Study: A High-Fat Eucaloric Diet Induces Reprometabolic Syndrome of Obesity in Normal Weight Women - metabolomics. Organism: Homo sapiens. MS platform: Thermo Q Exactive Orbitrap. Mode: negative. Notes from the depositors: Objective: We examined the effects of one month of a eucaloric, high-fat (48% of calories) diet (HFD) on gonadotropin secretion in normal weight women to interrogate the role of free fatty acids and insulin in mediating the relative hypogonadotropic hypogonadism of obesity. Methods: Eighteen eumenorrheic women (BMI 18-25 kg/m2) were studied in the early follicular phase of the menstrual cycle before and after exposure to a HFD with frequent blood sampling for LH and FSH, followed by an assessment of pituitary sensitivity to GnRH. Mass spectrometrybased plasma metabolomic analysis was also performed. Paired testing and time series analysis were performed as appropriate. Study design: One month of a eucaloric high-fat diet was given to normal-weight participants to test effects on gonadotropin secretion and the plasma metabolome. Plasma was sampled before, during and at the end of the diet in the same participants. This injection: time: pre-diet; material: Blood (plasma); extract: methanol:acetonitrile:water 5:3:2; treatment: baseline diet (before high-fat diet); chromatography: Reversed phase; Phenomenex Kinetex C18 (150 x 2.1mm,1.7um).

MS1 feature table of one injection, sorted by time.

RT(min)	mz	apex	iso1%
1.52	359.999	1.5e5	-
1.52	658.978	1.0e5	20
1.52	769.011	8.5e4	-
1.52	560.978	8.0e4	-
1.52	754.997	6.5e4	-
1.52	778.957	4.4e4	-
1.52	140.997	3.9e4	-
1.52	740.982	3.9e4	-
1.52	109.985	3.5e4	-
1.52	278.996	3.5e4	-
1.52	837.000	3.3e4	-
1.52	572.984	3.1e4	-
1.52	726.966	3.0e4	-
1.52	292.003	2.8e4	-
1.52	806.988	2.8e4	-
1.52	558.968	2.3e4	-
1.52	149.035	2.3e4	-
1.52	577.010	2.3e4	-
1.52	780.914	2.3e4	-
1.52	306.019	1.7e4	-
1.53	508.985	4.0e5	16
1.53	605.005	3.6e5	-
1.53	672.993	1.7e5	20
1.53	345.983	6.4e4	-
1.53	642.982	5.4e4	-
1.53	792.973	5.1e4	-
1.53	490.981	3.9e4	-
1.53	860.959	3.6e4	-
1.53	822.984	2.4e4	-
1.53	577.976	2.3e4	-
1.53	607.009	1.6e4	-
1.53	67.224	1.5e4	-
1.54	427.019	1.1e5	-
1.54	574.994	4.2e4	-
1.54	548.921	2.6e4	-
1.54	171.047	2.1e4	-
1.54	687.008	2.3e5	19
1.54	633.036	2.2e5	23
1.54	783.027	6.6e4	-
1.54	644.939	3.6e4	-
1.54	656.998	3.3e4	-
1.54	865.029	2.5e4	-
1.55	701.023	2.4e5	18
1.55	141.010	2.4e5	-
1.55	126.995	1.3e5	-
1.55	620.024	7.4e4	31
1.55	710.969	5.4e4	-
1.55	127.006	4.9e4	-
1.55	492.991	4.7e4	-
1.55	112.988	3.3e4	-
1.55	874.975	3.0e4	-
1.55	422.993	2.8e4	-
1.55	264.016	2.6e4	-
1.55	118.013	2.6e4	-
1.55	797.042	2.6e4	-
1.55	794.930	2.4e4	-
1.55	739.001	2.4e4	-
1.55	109.039	4.1e5	-
1.55	141.032	5.0e4	-
1.56	141.023	9.6e4	-
1.56	211.008	4.3e4	-
1.56	108.005	3.2e4	-
1.56	876.933	3.1e4	-
1.56	209.999	2.5e4	-
1.56	838.957	2.2e4	-
1.56	144.023	1.9e4	-
1.56	68.781	1.8e4	-
1.56	154.995	1.8e4	-
1.56	619.020	3.8e5	-
1.56	224.023	3.3e5	22
1.56	141.010	3.1e5	-
1.56	606.963	1.7e5	-
1.56	126.995	1.4e5	-
1.56	715.039	9.2e4	-
1.56	592.947	8.0e4	-
1.56	674.952	7.2e4	-
1.56	799.000	6.7e4	-
1.56	428.977	6.4e4	-
1.56	113.992	6.3e4	-
1.56	606.008	5.9e4	-
1.56	770.971	5.7e4	-
1.56	504.996	4.1e4	-
1.56	76.002	3.5e4	-
1.56	340.990	3.4e4	-
1.56	223.008	3.4e4	-
1.56	868.946	2.9e4	-
1.56	756.954	2.9e4	-
1.56	704.983	2.4e4	-
1.56	586.999	2.2e4	-
1.57	649.010	2.2e5	-
1.57	716.998	2.0e5	19
1.57	124.000	1.0e5	-
1.57	82.002	8.7e4	-
1.57	185.017	5.8e4	-
1.57	576.952	5.3e4	-
1.57	195.992	5.1e4	-
1.57	866.988	3.8e4	-
1.57	813.016	3.4e4	-
1.57	740.958	3.2e4	-
1.57	852.972	3.2e4	-
1.57	808.945	3.1e4	-
1.57	712.926	2.7e4	-
1.57	508.965	2.7e4	-
1.57	888.992	2.3e4	-
1.58	689.970	3.0e4	-
1.58	404.997	7.9e4	-
1.58	67.986	2.8e4	-
1.58	348.001	2.5e4	-
1.59	784.985	7.2e4	-
1.59	73.015	4.4e4	-
1.59	726.942	3.9e4	-
1.59	890.949	2.7e4	-
1.59	195.038	2.3e4	-
1.59	295.089	2.2e4	-
1.59	567.007	4.2e5	17
1.59	143.020	4.1e5	-
1.59	634.994	3.8e5	24
1.59	620.979	3.4e5	17
1.59	568.965	2.8e5	-
1.59	524.960	2.5e5	12
1.59	702.982	2.2e5	20
1.59	442.957	2.2e5	9
1.59	127.995	2.1e5	-
1.59	636.953	2.0e5	-
1.59	582.981	1.9e5	-
1.59	210.007	1.6e5	-
1.59	732.972	1.3e5	16
1.59	688.967	1.1e5	-
1.59	718.956	1.1e5	29
1.59	731.013	9.2e4	-
1.59	510.944	8.5e4	-
1.59	213.085	8.3e4	-
1.59	704.941	7.8e4	-
1.59	800.959	5.7e4	-
1.59	442.992	5.7e4	-
1.59	814.975	5.2e4	-
1.59	570.963	5.0e4	-
1.59	650.014	4.9e4	46
1.59	786.944	4.8e4	-
1.59	590.967	4.1e4	-
1.59	882.962	4.0e4	-
1.59	361.000	3.8e4	-
1.59	496.965	3.4e4	-
1.59	660.935	3.1e4	-
1.59	520.970	3.1e4	-
1.59	578.932	3.0e4	-
1.59	881.003	3.0e4	-
1.59	112.988	2.8e4	-
1.59	506.954	2.5e4	-
1.59	155.032	2.5e4	-
1.59	896.978	2.2e4	-
1.59	884.920	2.2e4	-
1.59	630.924	2.1e4	-
1.59	675.955	2.0e4	-
1.59	83.010	1.9e4	-
1.60	650.968	2.5e5	15
1.60	500.978	2.3e5	14
1.60	554.949	2.3e5	-
1.60	664.984	1.4e5	-
1.60	307.985	1.1e5	-
1.60	227.101	7.2e4	-
1.60	746.987	6.5e4	-
1.60	680.958	5.5e4	-
1.60	658.954	4.5e4	-
1.60	816.933	3.9e4	-
1.60	494.949	3.5e4	-
1.60	562.936	3.3e4	-
1.60	638.951	3.0e4	-
1.60	607.967	2.9e4	-
1.60	608.963	2.6e4	-
1.60	828.990	2.1e4	-
1.60	375.973	5.7e4	-
1.61	734.971	2.4e4	-
1.62	569.968	4.2e4	-
1.62	652.968	3.3e4	-
1.62	140.971	4.9e4	-
1.62	665.987	2.8e4	-
1.63	322.995	1.0e5	-
1.63	598.955	7.6e4	-
1.63	748.945	6.0e4	-
1.63	141.063	3.7e4	-
1.63	690.926	3.6e4	-
1.63	584.979	3.3e4	-
1.63	578.911	3.2e4	-
1.63	583.984	2.8e4	-
1.63	802.917	2.7e4	-
1.63	660.913	2.3e4	-
1.63	418.975	3.4e5	13
1.63	486.962	3.1e5	15
1.63	622.937	1.1e5	-
1.63	360.990	9.4e4	-
1.63	666.942	7.6e4	-
1.63	516.951	7.1e4	-
1.63	608.921	5.5e4	-
1.63	734.930	5.4e4	-
1.63	720.914	4.4e4	-
1.63	556.947	4.1e4	-
1.63	592.927	3.9e4	-
1.63	637.956	3.0e4	-
1.63	750.904	2.9e4	-
1.63	764.919	2.7e4	-
1.63	426.961	2.3e4	-
1.64	360.954	3.0e5	10
1.64	472.946	2.4e5	-
1.64	540.934	1.4e5	-
1.64	100.998	1.0e5	-
1.64	278.987	9.9e4	-
1.64	584.939	9.9e4	-
1.64	652.927	9.3e4	-
1.64	308.979	9.3e4	-
1.64	638.911	6.6e4	-
1.64	458.968	5.0e4	-
1.64	555.952	3.8e4	-
1.64	706.899	3.4e4	-
1.64	496.928	3.0e4	-
1.64	412.946	3.0e4	-
1.64	542.931	3.0e4	-
1.64	124.014	2.8e4	-
1.64	139.014	1.6e4	-
1.65	404.959	4.5e5	11
1.65	390.943	3.5e5	10
1.65	458.931	1.5e5	-
1.65	502.936	1.3e5	-
1.65	346.938	1.2e5	-
1.65	346.974	1.1e5	-
1.65	570.923	1.1e5	-
1.65	428.941	8.2e4	-
1.65	376.965	7.2e4	-
1.65	526.918	7.0e4	-
1.65	414.962	5.0e4	-
1.65	474.943	4.6e4	-
1.65	682.916	3.8e4	-
1.65	586.937	3.3e4	-
1.65	736.888	3.0e4	-
1.65	504.934	2.9e4	-
1.65	510.923	2.8e4	-
1.65	414.925	2.8e4	-
1.65	572.921	2.7e4	-
1.65	594.905	2.5e4	-
1.65	400.946	2.5e4	-
1.65	662.872	2.4e4	-
1.65	480.934	2.2e4	-
1.65	646.897	2.0e4	-
1.65	224.978	4.5e5	7
1.65	336.971	3.5e5	11
1.65	278.950	3.3e5	-
1.65	488.920	1.2e5	-
1.65	556.908	9.1e4	-
1.65	264.971	8.9e4	-
1.65	332.959	8.1e4	-
1.65	444.915	7.0e4	-
1.65	542.892	6.2e4	-
1.65	430.935	5.7e4	-
1.65	444.951	5.4e4	-
1.65	600.913	4.8e4	-
1.65	624.895	4.6e4	-
1.65	495.224	4.4e4	-
1.65	654.885	3.9e4	-
1.65	512.902	3.5e4	-
1.65	422.931	3.4e4	-
1.65	668.900	3.3e4	-
1.65	215.129	3.0e4	-
1.65	580.869	2.8e4	-
1.65	496.907	2.5e4	-
1.65	594.885	2.5e4	-
1.65	302.969	2.2e4	-
1.65	356.964	1.7e4	-
1.66	322.956	4.2e5	10
1.66	434.948	1.1e5	-
1.66	196.983	7.3e4	-
1.66	460.926	5.3e4	-
1.66	586.898	5.0e4	-
1.66	416.920	3.6e4	-
1.66	640.870	2.7e4	-
1.66	610.880	2.4e4	-
1.67	308.940	3.6e5	7
1.67	376.927	2.2e5	-
1.67	420.933	1.8e5	-
1.67	254.968	1.5e5	-
1.67	474.905	1.2e5	-
1.67	352.946	1.0e5	-
1.67	280.945	8.0e4	-
1.67	460.889	7.6e4	-
1.67	378.923	7.1e4	-
1.67	504.895	5.9e4	-
1.67	446.910	5.4e4	-
1.67	490.879	5.1e4	-
1.67	518.910	5.1e4	-
1.67	408.915	4.8e4	-
1.67	572.882	4.8e4	-
1.67	318.943	4.4e4	-
1.67	528.876	4.0e4	-
1.67	476.901	3.8e4	-
1.67	340.928	3.3e4	-
1.67	490.918	2.9e4	-
1.67	498.866	2.7e4	-
1.67	354.943	2.5e4	-
1.67	262.956	2.0e4	-
1.67	242.950	1.9e4	-
1.67	243.075	1.9e4	-
1.67	210.962	3.4e5	-
1.67	294.924	2.9e5	-
1.67	406.917	1.8e5	-
1.67	338.930	1.8e5	-
1.67	240.952	1.7e5	-
1.67	392.902	1.6e5	-
1.67	362.912	1.4e5	-
1.67	348.933	1.0e5	-
1.67	250.955	8.7e4	-
1.67	364.907	8.6e4	-
1.67	182.967	7.6e4	-
1.67	408.876	5.7e4	-
1.67	432.894	5.3e4	-
1.67	558.866	5.2e4	-
1.67	422.892	5.0e4	-
1.67	436.907	4.9e4	-
1.67	430.899	4.7e4	-
1.67	476.863	4.4e4	-
1.67	332.922	4.3e4	-
1.67	394.899	4.0e4	-
1.67	402.904	3.6e4	-
1.67	544.850	3.5e4	-
1.67	484.850	3.3e4	-
1.67	462.885	3.2e4	-
1.67	568.812	2.8e4	-
1.67	514.840	2.7e4	-
1.67	346.917	2.4e4	-
1.67	358.923	2.3e4	-
1.67	158.006	2.1e4	-
1.67	450.923	2.1e4	-
1.67	430.878	1.8e4	-
1.68	100.998	1.2e5	-
1.68	256.966	2.1e4	-
1.68	196.946	2.5e5	-
1.68	324.914	1.6e5	-
1.68	226.936	1.4e5	-
1.68	114.979	1.4e5	-
1.68	76.987	1.2e5	-
1.68	378.886	1.1e5	-
1.68	266.929	1.0e5	-
1.68	158.969	8.9e4	-
1.68	448.868	4.0e4	-
1.68	380.882	4.0e4	-
1.68	326.912	3.8e4	-
1.68	462.848	3.6e4	-
1.68	296.921	3.5e4	-
1.68	312.896	3.3e4	-
1.68	500.824	3.1e4	-
1.68	143.969	2.9e4	-
1.68	106.013	2.6e4	-
1.68	584.786	2.2e4	-
1.68	118.013	2.1e4	-
1.68	554.796	2.0e4	-
1.68	228.935	1.8e4	-
1.69	280.909	2.2e5	-
1.69	144.953	2.0e5	-
1.69	264.935	1.9e5	-
1.69	310.898	1.5e5	-
1.69	252.914	1.4e5	-
1.69	192.957	1.3e5	-
1.69	212.921	1.3e5	-
1.69	218.963	1.3e5	-
1.69	296.883	1.3e5	-
1.69	336.875	1.2e5	-
1.69	320.901	9.9e4	-
1.69	348.896	8.9e4	-
1.69	364.870	8.9e4	-
1.69	350.891	8.7e4	-
1.69	334.917	8.7e4	-
1.69	229.060	7.1e4	-
1.69	183.138	7.1e4	-
1.69	268.888	7.0e4	-
1.69	264.914	6.8e4	-
1.69	418.878	5.4e4	-
1.69	420.837	5.2e4	-
1.69	282.903	5.2e4	-
1.69	434.853	5.1e4	-
1.69	394.860	5.1e4	-
1.69	404.863	5.1e4	-
1.69	446.874	5.0e4	-
1.69	200.889	5.0e4	-
1.69	348.875	5.0e4	-
1.69	352.849	4.9e4	-
1.69	332.901	4.6e4	-
1.69	486.809	4.5e4	-
1.69	380.845	4.3e4	-
1.69	304.928	4.1e4	-
1.69	416.863	4.1e4	-
1.69	366.865	3.9e4	-
1.69	432.858	3.8e4	-
1.69	448.832	3.5e4	-
1.69	502.783	3.5e4	-
1.69	344.907	3.0e4	-
1.69	570.771	2.9e4	-
1.69	530.834	2.9e4	-
1.69	215.044	2.6e4	-
1.69	260.945	2.6e4	-
1.69	360.881	2.3e4	-
1.69	276.919	2.3e4	-
1.69	129.954	2.3e4	-
